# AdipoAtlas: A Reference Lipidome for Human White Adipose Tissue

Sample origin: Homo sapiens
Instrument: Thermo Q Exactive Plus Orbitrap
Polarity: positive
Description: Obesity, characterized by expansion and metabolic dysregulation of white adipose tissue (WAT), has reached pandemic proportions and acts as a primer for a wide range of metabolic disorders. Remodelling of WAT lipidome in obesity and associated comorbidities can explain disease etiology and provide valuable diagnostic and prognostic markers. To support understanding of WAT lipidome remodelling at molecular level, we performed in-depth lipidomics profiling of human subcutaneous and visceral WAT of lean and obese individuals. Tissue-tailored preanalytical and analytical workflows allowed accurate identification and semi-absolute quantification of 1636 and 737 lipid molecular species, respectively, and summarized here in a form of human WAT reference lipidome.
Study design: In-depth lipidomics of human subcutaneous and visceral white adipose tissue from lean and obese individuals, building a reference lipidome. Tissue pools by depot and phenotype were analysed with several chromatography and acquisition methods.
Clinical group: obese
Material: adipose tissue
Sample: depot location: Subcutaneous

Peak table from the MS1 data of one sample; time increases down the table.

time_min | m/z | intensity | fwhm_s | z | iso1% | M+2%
2.28 | 274.274 | 2.1e6 | 13 | 1 | 16 | -
2.28 | 135.080 | 1.4e6 | 3 | - | - | -
2.28 | 149.023 | 9.8e5 | 15 | - | - | -
2.30 | 172.170 | 8.5e5 | 11 | - | - | -
2.32 | 250.119 | 5.4e6 | 13 | 1 | 12 | -
2.32 | 102.092 | 2.4e6 | 11 | - | - | -
2.32 | 419.240 | 6.5e5 | 15 | 1 | 25 | -
2.33 | 120.089 | 6.7e5 | 10 | - | - | -
2.36 | 368.034 | 7.2e5 | 15 | - | - | -
2.40 | 214.095 | 7.1e5 | 22 | - | - | -
2.42 | 460.269 | 5.3e6 | 17 | 1 | 29 | 5
2.42 | 453.167 | 3.2e6 | 15 | 1 | 28 | 8
2.42 | 135.080 | 2.0e6 | 9 | - | - | -
2.42 | 256.227 | 1.4e6 | 19 | - | - | -
2.42 | 116.053 | 1.4e6 | 15 | 1 | 7 | -
2.42 | 437.193 | 5.2e6 | 14 | 1 | 26 | 4
2.42 | 281.138 | 2.8e6 | 16 | 1 | 19 | -
2.42 | 397.201 | 6.8e5 | 15 | 1 | 22 | -
2.46 | 278.209 | 5.6e5 | 16 | - | - | -
2.51 | 315.123 | 1.3e6 | 14 | 1 | 21 | -
2.51 | 149.023 | 1.0e6 | 34 | - | - | -
2.52 | 332.149 | 9.1e5 | 16 | 1 | 24 | -
2.52 | 337.104 | 7.4e5 | 9 | 1 | 18 | -
2.53 | 149.060 | 2.2e6 | 15 | 1 | 11 | -
2.55 | 100.076 | 5.2e6 | 3 | - | - | -
2.55 | 334.141 | 7.6e5 | 15 | - | - | -
2.57 | 214.084 | 6.7e5 | 4 | - | - | -
2.58 | 125.986 | 1.4e6 | 16 | - | - | -
2.59 | 288.290 | 5.7e5 | 22 | 1 | 21 | -
2.60 | 100.076 | 5.3e6 | 6 | - | - | -
2.60 | 245.111 | 1.6e6 | 11 | - | - | -
2.62 | 141.000 | 2.7e6 | 20 | - | - | -
2.63 | 118.065 | 2.2e6 | 20 | - | - | -
2.63 | 214.084 | 6.7e5 | 5 | - | - | -
2.67 | 209.190 | 1.5e6 | 12 | - | - | -
2.67 | 219.174 | 8.3e5 | 18 | - | - | -
2.67 | 214.084 | 7.0e5 | 5 | - | - | -
2.68 | 237.185 | 6.8e5 | 31 | 1 | 18 | -
2.73 | 379.131 | 1.9e6 | 16 | 1 | 24 | 8
2.74 | 191.179 | 1.6e6 | 18 | 1 | 16 | -
2.74 | 363.157 | 9.6e5 | 15 | 1 | 23 | -
2.74 | 153.127 | 9.4e5 | 13 | 1 | 11 | -
2.74 | 135.117 | 8.6e5 | 16 | 1 | 14 | -
2.74 | 214.095 | 6.8e5 | 23 | - | - | -
2.79 | 100.076 | 5.4e6 | 11 | - | - | -
2.87 | 293.208 | 6.2e5 | 14 | 1 | 17 | -
2.90 | 311.126 | 6.2e5 | 12 | 1 | 12 | -
2.93 | 461.251 | 8.6e5 | 14 | 1 | 26 | -
2.93 | 456.296 | 6.2e5 | 15 | - | - | -
2.96 | 167.013 | 9.5e5 | 240 | - | - | -
3.01 | 214.084 | 7.3e5 | 13 | - | - | -
3.02 | 325.201 | 9.1e5 | 11 | 1 | 21 | -
3.04 | 100.076 | 5.6e6 | 7 | - | - | -
3.05 | 214.085 | 7.6e5 | 15 | - | - | -
3.11 | 220.935 | 6.7e5 | 112 | - | - | -
3.14 | 277.180 | 1.1e6 | 13 | - | - | -
3.16 | 141.000 | 2.8e6 | 82 | - | - | -
3.16 | 214.084 | 7.4e5 | 18 | - | - | -
3.17 | 118.065 | 2.2e6 | 32 | - | - | -
3.18 | 327.078 | 1.5e6 | 12 | 1 | 20 | -
3.20 | 100.076 | 5.6e6 | 8 | - | - | -
3.24 | 266.150 | 1.2e6 | 11 | 1 | 17 | -
3.25 | 288.253 | 1.4e6 | 12 | - | - | -
3.25 | 287.201 | 6.1e5 | 16 | - | - | -
3.25 | 310.235 | 1.2e6 | 12 | 1 | 19 | -
3.26 | 100.076 | 5.3e6 | 13 | - | - | -
3.30 | 177.055 | 8.4e5 | 116 | - | - | -
3.31 | 433.241 | 1.1e6 | 11 | 1 | 32 | 35
3.31 | 291.196 | 1.4e6 | 10 | 1 | 20 | -
3.34 | 118.065 | 2.2e6 | 11 | - | - | -
3.35 | 331.188 | 6.3e5 | 11 | 1 | 21 | -
3.37 | 309.206 | 4.7e6 | 12 | 1 | 20 | 2
3.38 | 214.084 | 7.8e5 | 14 | - | - | -
3.44 | 244.227 | 2.1e6 | 12 | 1 | 17 | -
3.44 | 249.185 | 1.2e6 | 17 | 1 | 19 | -
3.44 | 214.095 | 7.3e5 | 22 | - | - | -
3.46 | 161.096 | 1.1e6 | 14 | 1 | 14 | -
3.47 | 100.076 | 6.0e6 | 5 | - | - | -
3.47 | 114.092 | 1.1e6 | 134 | - | - | -
3.47 | 203.107 | 1.1e6 | 12 | 1 | 17 | -
3.47 | 322.238 | 6.5e5 | 11 | - | - | -
3.48 | 277.180 | 2.5e6 | 12 | 1 | 19 | 2
3.48 | 299.162 | 7.4e5 | 12 | 1 | 18 | -
3.50 | 102.092 | 2.8e6 | 100 | - | - | -
3.52 | 235.169 | 5.5e6 | 12 | 1 | 16 | -
3.57 | 233.211 | 1.5e6 | 11 | 1 | 14 | -
3.58 | 452.322 | 1.9e6 | 12 | 1 | 22 | 3
3.58 | 218.129 | 1.3e6 | 12 | 1 | 16 | -
3.58 | 360.180 | 1.1e6 | 15 | - | - | -
3.59 | 436.296 | 2.0e6 | 11 | 1 | 27 | 5
3.59 | 305.168 | 7.8e5 | 12 | - | - | -
3.59 | 214.085 | 7.3e5 | 15 | - | - | -
3.60 | 365.136 | 7.5e5 | 14 | - | - | -
3.61 | 163.075 | 4.9e6 | 14 | 1 | 12 | -
3.61 | 343.154 | 2.9e6 | 15 | 1 | 23 | -
3.63 | 119.086 | 7.3e5 | 14 | 1 | 13 | -
3.64 | 155.047 | 1.6e6 | 3 | - | - | -
3.68 | 284.222 | 8.0e5 | 12 | - | - | -
3.70 | 371.327 | 7.0e5 | 11 | - | - | -
3.72 | 100.076 | 5.7e6 | 24 | - | - | -
